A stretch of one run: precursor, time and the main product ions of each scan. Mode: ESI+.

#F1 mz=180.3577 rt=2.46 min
peak_mz, Height
120.101, 0.22
121.990, 0.11
139.053, 0.41
146.928, 0.11
148.022, 0.19
150.178, 0.20
151.101, 0.28
153.011, 0.53
160.040, 1.00
161.047, 0.17

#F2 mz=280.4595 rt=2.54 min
peak_mz, Height
120.030, 0.03
147.962, 0.04
150.008, 0.04
153.028, 0.11
180.039, 1.00
180.986, 0.04
182.008, 0.12
230.093, 0.04
252.108, 0.05
262.103, 0.03

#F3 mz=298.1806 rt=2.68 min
peak_mz, Height
153.022, 0.03
180.031, 0.54
181.022, 0.02
182.058, 0.03
252.056, 0.02
278.115, 0.02
279.339, 0.12
280.077, 1.00
281.058, 0.03

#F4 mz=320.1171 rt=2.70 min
peak_mz, Height
161.945, 0.33
190.011, 0.22
283.130, 0.10
290.080, 1.00
291.221, 0.17
299.911, 0.12
300.180, 0.13
301.157, 0.16
302.002, 0.09
303.021, 0.08

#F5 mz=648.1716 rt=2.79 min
peak_mz, Height
311.941, 0.11
333.962, 0.11
334.987, 0.18
347.891, 0.11
362.926, 0.12
364.978, 0.12
391.925, 1.00
392.866, 0.15
584.039, 0.16
584.220, 0.10

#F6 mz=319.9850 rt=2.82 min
peak_mz, Height
161.968, 0.21
189.943, 0.08
279.087, 0.08
283.058, 0.10
284.897, 0.08
290.096, 1.00
290.952, 0.10
301.097, 0.23
301.975, 0.10
303.076, 0.08

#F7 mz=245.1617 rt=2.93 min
peak_mz, Height
120.064, 1.00
159.120, 0.15
183.057, 0.13
197.069, 0.11
207.012, 0.11
213.058, 0.12
217.119, 0.39
225.135, 0.30
226.072, 0.13
227.023, 0.17

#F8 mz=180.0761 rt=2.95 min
peak_mz, Height
120.108, 0.31
121.053, 0.21
122.959, 0.18
147.990, 0.26
152.053, 0.22
152.905, 0.34
158.810, 0.17
159.873, 1.00
160.067, 0.49
160.868, 0.64

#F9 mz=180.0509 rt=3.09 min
peak_mz, Height
120.017, 0.21
122.928, 0.24
147.990, 0.12
153.066, 0.35
159.887, 1.00
160.938, 0.29
161.159, 0.13
177.866, 0.29

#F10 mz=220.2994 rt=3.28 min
peak_mz, Height
119.047, 0.05
149.088, 0.04
161.068, 0.91
163.209, 0.03
176.954, 0.03
178.155, 0.09
181.959, 0.03
201.103, 0.11
202.104, 1.00
203.028, 0.07

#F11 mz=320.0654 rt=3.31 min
peak_mz, Height
108.980, 0.08
161.935, 0.17
189.972, 0.11
272.007, 0.10
290.074, 1.00
291.023, 0.14
300.089, 0.27
301.039, 0.24
302.074, 0.32
303.063, 0.14

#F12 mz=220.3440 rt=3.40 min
peak_mz, Height
127.053, 0.07
161.128, 0.63
173.997, 0.13
191.172, 0.12
194.991, 0.10
195.834, 0.07
200.962, 0.08
202.114, 1.00
203.137, 0.17
211.084, 0.07

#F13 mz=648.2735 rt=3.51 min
peak_mz, Height
333.886, 0.11
334.953, 0.14
364.907, 0.19
391.973, 1.00
392.967, 0.21
617.289, 0.11
629.913, 0.15
630.268, 0.10
630.800, 0.14
631.142, 0.22

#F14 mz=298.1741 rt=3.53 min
peak_mz, Height
148.021, 0.02
153.013, 0.03
180.017, 0.53
181.092, 0.03
182.098, 0.03
278.132, 0.05
279.107, 0.10
279.984, 1.00

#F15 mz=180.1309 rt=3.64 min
peak_mz, Height
118.994, 0.97
131.146, 0.33
137.881, 0.19
147.927, 0.20
150.050, 0.40
152.913, 0.40
155.928, 0.40
160.001, 1.00
163.017, 0.53
166.209, 0.43

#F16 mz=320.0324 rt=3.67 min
peak_mz, Height
161.910, 0.14
190.007, 0.08
283.022, 0.06
288.098, 0.07
290.109, 1.00
291.038, 0.11
300.006, 0.20
301.053, 0.13
302.166, 0.18
303.125, 0.06

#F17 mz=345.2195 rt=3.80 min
peak_mz, Height
169.064, 0.12
241.115, 0.03
309.110, 0.04
313.077, 1.00
314.088, 0.21
322.880, 0.03
326.109, 0.10
327.090, 0.20
327.879, 0.04
328.164, 0.04

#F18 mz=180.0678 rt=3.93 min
peak_mz, Height
100.025, 0.75
106.111, 0.16
112.022, 0.20
119.972, 0.49
153.028, 0.35
158.988, 0.60
159.914, 1.00
160.856, 0.61
161.959, 0.59
177.865, 0.15

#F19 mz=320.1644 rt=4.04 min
peak_mz, Height
136.025, 0.07
161.983, 0.34
188.062, 0.07
189.972, 0.14
290.062, 1.00
291.059, 0.15
300.143, 0.27
301.041, 0.22
302.095, 0.35
303.066, 0.09

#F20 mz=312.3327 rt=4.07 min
peak_mz, Height
145.036, 1.00
176.994, 0.90
178.023, 0.07
188.013, 0.74
279.018, 0.05
292.093, 0.06
293.096, 0.20
293.931, 0.09
294.127, 0.05
295.036, 0.11

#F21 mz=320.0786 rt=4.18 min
peak_mz, Height
161.951, 0.25
189.972, 0.13
199.961, 0.08
271.995, 0.14
283.055, 0.10
290.116, 1.00
291.158, 0.07
300.179, 0.24
301.084, 0.33
302.115, 0.33

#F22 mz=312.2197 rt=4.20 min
peak_mz, Height
177.038, 1.00
188.023, 0.35
237.175, 0.26
240.050, 0.30
268.044, 0.28
281.133, 0.56
292.108, 0.83
293.059, 0.37
294.036, 0.63
295.164, 0.88

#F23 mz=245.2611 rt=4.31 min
peak_mz, Height
120.035, 0.57
197.066, 0.12
209.065, 1.00
215.034, 0.17
215.995, 0.18
217.039, 0.26
223.888, 0.13
225.051, 0.61
226.082, 0.33
227.059, 0.90

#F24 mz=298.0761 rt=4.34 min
peak_mz, Height
148.025, 0.06
163.015, 0.04
180.027, 0.56
182.191, 0.04
223.041, 0.07
252.062, 0.04
278.111, 0.07
279.061, 0.12
280.031, 1.00
280.810, 0.05

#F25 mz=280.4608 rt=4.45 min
peak_mz, Height
150.004, 0.08
153.012, 0.19
180.028, 1.00
182.020, 0.11
248.068, 0.08
249.016, 0.08
252.004, 0.07
261.140, 0.13
262.108, 0.07
263.030, 0.08

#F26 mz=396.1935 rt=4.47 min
peak_mz, Height
236.072, 0.08
274.042, 0.13
292.074, 1.00
293.095, 0.16
310.074, 0.34
328.121, 0.09
335.126, 0.09
377.182, 0.08
378.152, 0.31
379.085, 0.14

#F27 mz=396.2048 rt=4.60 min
peak_mz, Height
134.142, 0.43
292.040, 0.64
335.082, 0.61
350.934, 0.42
362.225, 1.00
363.265, 0.52
376.221, 0.58
377.157, 0.90
378.141, 0.64
379.108, 0.55

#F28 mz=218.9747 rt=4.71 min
peak_mz, Height
100.076, 0.44
161.110, 1.00
172.053, 0.32
172.957, 0.39
189.010, 0.60
189.991, 0.26
194.991, 0.23
199.019, 0.30
201.111, 0.25
205.959, 0.36

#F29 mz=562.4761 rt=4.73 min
peak_mz, Height
481.937, 0.27
502.216, 0.26
503.110, 0.20
518.051, 0.22
526.022, 0.46
543.151, 0.43
543.998, 1.00
545.098, 0.43
546.179, 0.20
547.207, 0.42

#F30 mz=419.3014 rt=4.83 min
peak_mz, Height
183.004, 0.04
249.082, 0.50
250.099, 0.09
355.089, 0.09
387.106, 0.13
388.037, 0.03
389.141, 0.04
400.152, 0.05
401.133, 1.00
402.107, 0.23

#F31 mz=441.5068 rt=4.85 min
peak_mz, Height
380.084, 0.16
395.111, 0.38
410.098, 0.26
411.043, 1.00
412.096, 0.30
422.171, 0.30
423.024, 0.37
423.225, 0.25
424.124, 0.22
425.072, 0.24

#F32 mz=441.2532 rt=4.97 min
peak_mz, Height
324.251, 0.40
325.031, 0.38
380.115, 0.35
381.244, 0.39
395.965, 0.43
396.996, 0.80
422.144, 0.84
423.112, 0.71
424.126, 1.00
425.074, 0.35

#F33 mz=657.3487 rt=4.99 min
peak_mz, Height
486.154, 0.13
487.072, 0.10
504.131, 0.08
621.091, 0.12
622.174, 0.16
639.132, 1.00
639.412, 0.06
640.132, 0.36
640.312, 0.06
641.292, 0.06

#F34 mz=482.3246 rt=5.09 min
peak_mz, Height
436.071, 0.02
462.860, 0.02
463.133, 0.07
464.130, 1.00
465.126, 0.32
466.123, 0.11
478.081, 0.02

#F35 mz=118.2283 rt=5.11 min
peak_mz, Height
107.804, 1.00

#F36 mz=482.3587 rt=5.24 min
peak_mz, Height
322.971, 0.08
435.254, 0.16
436.140, 0.09
437.169, 0.07
450.207, 0.11
452.084, 0.07
463.135, 0.15
464.146, 1.00
465.141, 0.35
466.126, 0.19

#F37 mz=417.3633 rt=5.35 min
peak_mz, Height
189.933, 0.14
224.844, 1.00
226.861, 0.45
235.005, 0.16
242.846, 0.37
244.799, 0.24
387.049, 0.14
398.136, 0.13
399.110, 0.25
400.126, 0.14

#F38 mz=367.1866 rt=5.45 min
peak_mz, Height
208.995, 0.35
220.993, 0.29
237.004, 0.26
255.042, 0.82
281.056, 1.00
294.969, 0.30
321.069, 0.56
347.100, 0.29
348.154, 0.37
349.069, 0.56

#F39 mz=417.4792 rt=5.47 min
peak_mz, Height
209.092, 0.10
224.833, 0.04
235.062, 1.00
236.052, 0.16
253.075, 0.38
254.081, 0.04
387.097, 0.05
398.100, 0.08
399.064, 0.06
400.141, 0.03

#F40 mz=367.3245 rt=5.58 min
peak_mz, Height
183.052, 0.16
231.156, 0.23
279.076, 0.20
281.075, 0.42
307.055, 0.17
322.093, 0.17
336.011, 0.23
348.143, 0.46
349.109, 1.00
350.010, 0.29

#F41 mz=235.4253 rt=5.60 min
peak_mz, Height
163.053, 0.19
165.016, 0.25
189.091, 1.00
191.034, 0.83
193.062, 0.20
207.045, 0.67
215.036, 0.46
216.146, 0.62
217.128, 0.76
220.026, 0.41

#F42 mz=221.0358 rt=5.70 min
peak_mz, Height
144.979, 0.86
150.053, 0.42
159.074, 0.67
160.988, 0.73
163.144, 0.55
177.100, 0.42
193.016, 1.00
201.115, 0.46
203.052, 0.91
206.124, 0.51

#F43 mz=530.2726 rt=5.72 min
peak_mz, Height
386.127, 0.17
401.039, 0.20
405.177, 1.00
441.973, 0.32
450.004, 0.18
485.050, 0.24
500.121, 0.23
511.109, 0.58
512.120, 0.29
513.160, 0.53

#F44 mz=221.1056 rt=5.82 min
peak_mz, Height
122.040, 0.59
133.131, 0.44
150.991, 0.57
161.057, 0.47
163.066, 0.47
193.076, 1.00
201.063, 0.55
202.145, 0.46
203.119, 0.43
203.899, 0.65

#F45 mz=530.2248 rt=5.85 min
peak_mz, Height
320.113, 0.19
403.061, 0.40
403.996, 0.33
449.991, 1.00
450.956, 0.25
510.175, 0.20
511.234, 0.46
512.206, 0.45
513.110, 0.38
513.315, 0.18

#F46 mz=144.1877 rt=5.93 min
peak_mz, Height
113.867, 0.67
125.178, 1.00

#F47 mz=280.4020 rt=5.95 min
peak_mz, Height
148.003, 0.07
152.999, 0.14
180.048, 1.00
182.078, 0.13
243.152, 0.07
249.050, 0.07
256.941, 0.58
260.168, 0.09
261.112, 0.19
262.172, 0.12

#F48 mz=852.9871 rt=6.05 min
peak_mz, Height
380.326, 0.03
398.337, 0.21
399.304, 0.07
706.433, 1.00
707.414, 0.54
708.442, 0.09

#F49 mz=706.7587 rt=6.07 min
peak_mz, Height
380.346, 0.05
381.326, 0.03
383.246, 0.03
398.337, 0.73
399.266, 0.11
519.209, 0.04
560.374, 1.00
561.294, 0.30
561.482, 0.11
562.456, 0.08

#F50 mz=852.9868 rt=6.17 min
peak_mz, Height
398.317, 0.28
399.305, 0.05
582.250, 0.05
583.041, 0.13
584.058, 0.06
706.463, 1.00
707.415, 0.56
708.445, 0.13
832.161, 0.04
833.150, 0.07

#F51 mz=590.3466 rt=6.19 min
peak_mz, Height
510.066, 0.53
511.075, 0.19
512.107, 0.05
528.083, 0.48
529.095, 0.22
554.000, 0.37
555.031, 0.20
556.078, 0.08
572.033, 1.00
573.009, 0.38

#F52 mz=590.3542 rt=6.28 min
peak_mz, Height
510.066, 0.40
511.078, 0.18
528.079, 0.42
529.070, 0.25
554.010, 0.39
554.972, 0.17
555.992, 0.06
572.027, 1.00
573.007, 0.29
574.042, 0.07

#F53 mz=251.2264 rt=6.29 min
peak_mz, Height
189.087, 0.02
191.068, 0.04
193.075, 0.04
207.104, 0.17
221.053, 0.94
222.002, 0.03
233.010, 1.00
234.049, 0.05

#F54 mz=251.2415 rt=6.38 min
peak_mz, Height
191.025, 0.04
207.097, 0.21
221.048, 0.90
222.034, 0.08
233.046, 1.00
233.991, 0.05

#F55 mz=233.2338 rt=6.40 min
peak_mz, Height
144.983, 0.10
171.031, 0.11
175.058, 0.16
177.119, 0.31
186.965, 0.09
189.121, 0.15
190.969, 0.11
205.051, 1.00
213.171, 0.09
215.149, 0.19

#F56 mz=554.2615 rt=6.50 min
peak_mz, Height
233.027, 0.17
502.972, 0.37
503.991, 0.17
507.112, 0.17
520.993, 0.96
521.968, 0.24
536.003, 0.47
537.012, 1.00
537.998, 0.22
539.013, 0.33

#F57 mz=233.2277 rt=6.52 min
peak_mz, Height
137.991, 0.03
145.100, 0.04
146.976, 0.22
161.021, 0.15
162.991, 0.03
177.023, 0.49
191.105, 0.21
202.990, 0.03
205.037, 0.47
217.978, 1.00

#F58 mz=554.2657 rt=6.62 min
peak_mz, Height
257.038, 0.76
320.044, 0.61
502.944, 0.41
521.029, 1.00
522.029, 0.34
535.229, 0.31
536.096, 0.47
537.051, 0.92
538.067, 0.32
539.012, 0.30

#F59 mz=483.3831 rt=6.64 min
peak_mz, Height
233.071, 0.39
249.069, 1.00
256.999, 0.48
411.232, 0.24
438.109, 0.27
441.045, 0.23
464.208, 0.62
465.107, 0.81
466.089, 0.66
467.155, 0.59

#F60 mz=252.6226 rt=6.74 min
peak_mz, Height
173.073, 0.09
191.054, 1.00
205.032, 0.12
207.064, 0.15
215.069, 0.12
217.035, 0.71
223.034, 0.11
233.036, 0.25
234.076, 0.07
235.054, 0.42

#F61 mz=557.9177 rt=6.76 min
peak_mz, Height
481.019, 0.36
494.016, 0.55
496.062, 0.53
497.100, 0.36
510.070, 0.37
513.042, 0.62
538.046, 1.00
539.063, 0.69
540.074, 0.98
541.065, 0.61

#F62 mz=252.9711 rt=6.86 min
peak_mz, Height
191.047, 0.36
205.048, 0.26
207.081, 0.10
215.017, 0.40
217.025, 0.30
221.041, 0.16
223.051, 0.17
233.033, 1.00
234.051, 0.19
235.020, 0.19

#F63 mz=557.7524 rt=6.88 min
peak_mz, Height
428.986, 0.83
430.012, 0.31
479.082, 0.23
494.050, 0.34
526.102, 0.22
538.055, 1.00
538.208, 0.22
539.053, 0.73
540.141, 0.44
541.132, 0.37

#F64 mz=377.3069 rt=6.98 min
peak_mz, Height
211.172, 0.03
247.031, 0.98
248.048, 0.12
265.061, 1.00
266.049, 0.12
333.082, 0.63
334.095, 0.15
357.183, 0.06
358.146, 0.07
360.021, 0.03

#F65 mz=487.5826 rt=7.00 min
peak_mz, Height
329.134, 0.12
427.264, 0.12
429.215, 0.12
433.154, 0.11
451.215, 0.23
452.301, 0.12
453.180, 0.20
469.201, 1.00
470.221, 0.29
471.175, 0.30

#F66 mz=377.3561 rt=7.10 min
peak_mz, Height
123.053, 0.09
247.043, 1.00
248.083, 0.11
251.143, 0.15
265.092, 0.80
333.087, 0.46
334.038, 0.15
357.181, 0.17
358.169, 0.13
359.215, 0.39

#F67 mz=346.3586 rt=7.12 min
peak_mz, Height
141.063, 0.07
156.086, 0.10
158.053, 0.17
184.036, 0.09
185.054, 0.10
202.037, 0.95
203.023, 0.54
203.986, 0.06
329.071, 1.00
330.017, 0.14

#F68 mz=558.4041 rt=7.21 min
peak_mz, Height
470.050, 0.56
471.091, 0.22
496.089, 0.21
497.176, 0.18
514.129, 0.15
515.082, 1.00
515.782, 0.15
516.072, 0.24
540.074, 0.11
541.007, 0.13

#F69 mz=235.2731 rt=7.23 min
peak_mz, Height
147.053, 0.17
165.013, 0.16
177.048, 0.13
189.061, 1.00
191.041, 0.35
193.002, 0.29
207.059, 0.84
216.961, 0.26
217.120, 0.25
220.024, 0.52

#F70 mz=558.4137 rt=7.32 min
peak_mz, Height
470.053, 0.73
496.073, 0.37
514.055, 0.67
515.097, 0.58
515.931, 0.32
523.145, 0.31
539.079, 1.00
540.153, 0.36
541.189, 0.58
542.045, 0.35

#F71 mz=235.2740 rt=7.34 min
peak_mz, Height
147.089, 0.19
165.043, 0.27
176.031, 0.28
179.100, 0.22
189.058, 0.63
191.013, 0.67
192.996, 1.00
205.000, 0.28
207.060, 0.89
220.069, 0.51

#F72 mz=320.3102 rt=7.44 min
peak_mz, Height
161.972, 0.15
189.983, 0.10
199.105, 0.02
272.104, 0.07
283.059, 0.02
288.992, 0.03
290.083, 1.00
291.105, 0.10
300.250, 0.06
301.129, 0.07

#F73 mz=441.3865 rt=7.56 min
peak_mz, Height
229.087, 0.23
245.148, 0.24
267.143, 0.35
283.151, 0.19
405.245, 0.47
406.276, 0.21
421.243, 0.28
422.232, 0.19
423.267, 1.00
424.247, 0.32

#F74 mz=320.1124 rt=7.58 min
peak_mz, Height
161.987, 0.17
189.947, 0.10
255.068, 0.06
261.159, 0.06
263.079, 0.05
273.176, 0.11
290.101, 1.00
291.056, 0.15
300.255, 0.17
301.195, 0.27

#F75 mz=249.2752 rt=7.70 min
peak_mz, Height
173.052, 0.33
174.102, 0.25
175.044, 0.28
187.166, 0.18
190.076, 1.00
203.112, 0.31
205.106, 0.46
207.136, 0.31
231.057, 0.28
234.044, 0.79

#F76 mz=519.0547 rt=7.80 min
peak_mz, Height
271.037, 0.43
359.172, 0.24
393.158, 0.17
447.164, 0.22
448.192, 0.19
459.215, 0.22
499.222, 1.00
500.191, 0.77
501.195, 0.64
502.183, 0.38

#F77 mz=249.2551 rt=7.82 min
peak_mz, Height
153.092, 0.24
163.066, 0.26
173.029, 0.51
174.074, 0.23
175.105, 0.32
190.042, 1.00
192.943, 0.24
206.029, 0.44
221.046, 0.34
231.081, 0.74

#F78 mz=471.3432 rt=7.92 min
peak_mz, Height
341.185, 0.07
355.172, 0.10
383.126, 0.07
393.202, 0.06
401.159, 0.14
411.210, 0.06
435.195, 0.28
436.237, 0.07
453.233, 1.00
454.201, 0.27

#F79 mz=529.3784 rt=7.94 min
peak_mz, Height
295.019, 0.09
329.157, 0.12
455.269, 0.07
469.264, 0.06
471.187, 0.20
483.164, 0.07
501.208, 0.49
511.208, 1.00
512.187, 0.25
513.245, 0.10

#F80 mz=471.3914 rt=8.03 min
peak_mz, Height
281.149, 0.12
409.222, 0.08
411.119, 0.08
413.177, 0.08
435.221, 0.22
436.193, 0.09
452.173, 0.15
453.213, 1.00
454.245, 0.27
455.289, 0.20

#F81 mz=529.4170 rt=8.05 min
peak_mz, Height
449.096, 0.20
451.268, 0.18
470.096, 0.22
471.143, 0.31
499.234, 0.24
501.180, 0.27
510.229, 0.68
511.216, 1.00
512.225, 0.50
513.281, 0.67

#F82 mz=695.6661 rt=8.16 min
peak_mz, Height
366.257, 0.07
412.155, 0.17
509.221, 1.00
510.181, 0.19
635.258, 0.40
636.219, 0.19
651.235, 0.25
676.281, 0.13
677.281, 0.14
678.365, 0.10

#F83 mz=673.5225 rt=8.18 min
peak_mz, Height
302.121, 0.38
377.084, 0.14
520.161, 1.00
521.196, 0.25
645.335, 0.23
654.057, 0.23
654.305, 0.33
655.386, 0.32
656.123, 0.20
656.384, 0.24

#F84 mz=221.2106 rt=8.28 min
peak_mz, Height
122.114, 1.00
163.052, 0.06
175.084, 0.10
176.116, 0.16
193.116, 0.27
203.038, 0.17

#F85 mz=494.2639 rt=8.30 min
peak_mz, Height
292.953, 0.14
434.988, 0.11
437.044, 0.07
451.061, 0.75
452.044, 0.28
464.998, 0.20
466.014, 0.15
477.129, 0.10
478.986, 1.00
480.006, 0.29

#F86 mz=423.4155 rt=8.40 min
peak_mz, Height
223.066, 0.23
243.010, 0.26
278.042, 0.20
295.163, 0.63
296.200, 0.25
351.056, 0.95
369.019, 1.00
370.042, 0.28
405.293, 0.33
407.059, 0.23

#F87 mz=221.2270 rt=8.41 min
peak_mz, Height
105.004, 0.33
122.139, 0.53
123.084, 0.25
160.128, 0.88
162.084, 1.00
177.053, 0.36
196.930, 0.30
199.960, 0.27
202.053, 0.22
203.035, 0.94

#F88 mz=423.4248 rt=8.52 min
peak_mz, Height
225.123, 0.11
227.124, 0.29
243.103, 0.11
265.139, 0.16
283.093, 0.11
353.210, 0.12
387.280, 0.21
388.179, 0.10
405.244, 1.00
406.252, 0.26

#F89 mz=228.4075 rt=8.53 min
peak_mz, Height
135.147, 0.65
144.082, 0.13
167.054, 0.34
180.112, 0.04
183.001, 0.49
197.950, 0.73
209.105, 1.00
211.178, 0.16

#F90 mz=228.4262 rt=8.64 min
peak_mz, Height
135.108, 0.29
165.211, 0.23
167.012, 0.47
170.959, 0.22
178.146, 0.17
183.085, 0.51
186.927, 0.15
191.122, 1.00
209.094, 0.95
210.117, 0.35

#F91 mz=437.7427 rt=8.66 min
peak_mz, Height
268.129, 0.17
303.079, 1.00
304.063, 0.17
365.150, 0.10
391.190, 0.08
403.265, 0.07
418.253, 0.11
419.218, 0.24
420.155, 0.09
421.259, 0.18

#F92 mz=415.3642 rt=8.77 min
peak_mz, Height
119.083, 1.00
120.116, 0.07
127.019, 0.08
133.072, 0.18
247.020, 0.07
259.032, 0.05
277.061, 0.12
279.080, 0.07
295.053, 0.29
397.149, 0.11

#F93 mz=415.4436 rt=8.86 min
peak_mz, Height
119.098, 1.00
120.110, 0.06
132.997, 0.09
247.062, 0.05
258.844, 0.03
277.057, 0.14
279.016, 0.08
295.045, 0.21
295.996, 0.04
397.186, 0.19

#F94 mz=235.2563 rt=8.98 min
peak_mz, Height
131.101, 0.13
159.046, 0.28
163.099, 0.13
173.045, 0.31
175.111, 0.14
176.058, 0.16
189.054, 1.00
191.073, 0.79
193.065, 0.45
216.995, 0.79

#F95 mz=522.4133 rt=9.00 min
peak_mz, Height
463.089, 0.06
464.067, 0.04
479.034, 0.07
480.060, 0.03
492.083, 0.03
505.110, 0.03
506.119, 0.06
507.033, 1.00
508.008, 0.45
509.035, 0.12

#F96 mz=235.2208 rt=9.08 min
peak_mz, Height
159.102, 0.26
163.130, 0.22
164.940, 0.23
173.030, 0.37
173.999, 0.21
189.083, 0.90
191.038, 0.62
193.047, 0.46
207.022, 0.20
216.983, 1.00

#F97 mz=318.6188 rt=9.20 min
peak_mz, Height
252.187, 0.03
264.307, 0.02
265.201, 0.06
270.298, 0.05
282.250, 0.56
283.314, 0.11
300.261, 1.00
301.299, 0.21

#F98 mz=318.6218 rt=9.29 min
peak_mz, Height
265.200, 0.06
270.239, 0.05
282.295, 0.57
283.285, 0.13
290.070, 0.02
299.268, 0.03
300.267, 1.00
301.293, 0.14

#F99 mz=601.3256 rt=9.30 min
peak_mz, Height
349.145, 0.21
367.127, 1.00
369.155, 0.27
418.069, 0.55
446.073, 0.24
447.094, 0.57
470.164, 0.50
582.144, 0.68
583.181, 0.44
584.226, 0.24

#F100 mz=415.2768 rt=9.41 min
peak_mz, Height
119.073, 1.00
120.081, 0.10
133.050, 0.17
277.035, 0.10
295.018, 0.31
356.271, 0.15
357.302, 0.10
395.182, 0.10
396.251, 0.43
397.178, 0.35

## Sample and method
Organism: Fungi
Acquired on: amaZon X
Preparation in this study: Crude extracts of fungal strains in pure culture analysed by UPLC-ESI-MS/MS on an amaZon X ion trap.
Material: crude extract of pure fungal culture
Setting: root endosphere isolate
Method: UPLC-ESI-MS/MS, amaZon X
Study: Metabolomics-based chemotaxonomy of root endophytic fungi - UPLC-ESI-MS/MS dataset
